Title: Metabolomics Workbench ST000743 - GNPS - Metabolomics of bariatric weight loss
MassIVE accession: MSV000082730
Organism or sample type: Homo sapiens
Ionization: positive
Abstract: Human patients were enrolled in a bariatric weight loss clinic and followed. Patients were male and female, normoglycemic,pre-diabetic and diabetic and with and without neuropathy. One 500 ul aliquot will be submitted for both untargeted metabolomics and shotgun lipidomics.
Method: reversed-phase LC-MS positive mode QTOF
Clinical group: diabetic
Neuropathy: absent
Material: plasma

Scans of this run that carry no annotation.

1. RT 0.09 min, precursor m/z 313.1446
59.061	2
65.039	2
91.052	78
121.028	3
149.019	100
205.080	36
212.124	2
239.063	6
295.188	2
296.193	3

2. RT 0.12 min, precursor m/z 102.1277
57.070	1
60.045	100
60.081	13
74.097	2
102.125	53

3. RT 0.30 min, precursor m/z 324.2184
88.109	5
149.018	100
205.081	39
263.983	6
279.082	14
279.150	84
289.157	18
307.181	6
307.237	9
307.256	6

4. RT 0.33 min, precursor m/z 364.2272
89.056	17
103.035	17
133.083	18
177.108	22
179.034	9
221.126	16
235.114	10
329.253	10
347.187	26
355.701	100

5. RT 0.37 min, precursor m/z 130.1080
55.032	2
56.039	2
60.058	27
68.026	6
71.062	42
85.052	13
88.088	9
88.112	3
113.083	8
130.109	100

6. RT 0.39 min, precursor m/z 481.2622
136.940	100
202.969	8
218.944	77
234.918	21
284.974	8
300.947	73
316.921	87
382.951	19
398.925	13
444.913	2

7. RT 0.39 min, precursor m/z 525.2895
112.896	33
114.893	56
136.940	30
262.929	26
270.829	28
278.900	100
284.972	23
292.880	30
426.936	31
442.910	56

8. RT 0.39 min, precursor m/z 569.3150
112.896	75
114.892	51
136.940	56
292.880	100
294.883	49
296.868	48
306.915	47
389.094	59
459.890	53
471.048	100

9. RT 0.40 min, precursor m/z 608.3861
112.895	39
114.892	24
136.939	22
234.918	25
292.877	41
294.872	36
312.848	29
316.917	30
510.785	27
608.386	100

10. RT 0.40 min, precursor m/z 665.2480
136.938	16
218.943	11
292.875	18
294.872	12
315.136	14
316.922	16
529.210	15
605.227	13
647.234	13
665.255	100

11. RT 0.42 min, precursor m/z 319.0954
122.925	2
136.940	58
138.938	100
218.944	29
220.904	3
220.943	58
234.916	5
236.917	34
274.911	3
319.099	65

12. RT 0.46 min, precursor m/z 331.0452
181.066	6
182.065	6
183.067	8
207.045	11
225.054	14
251.036	8
269.046	16
287.056	25
298.154	5
331.048	100
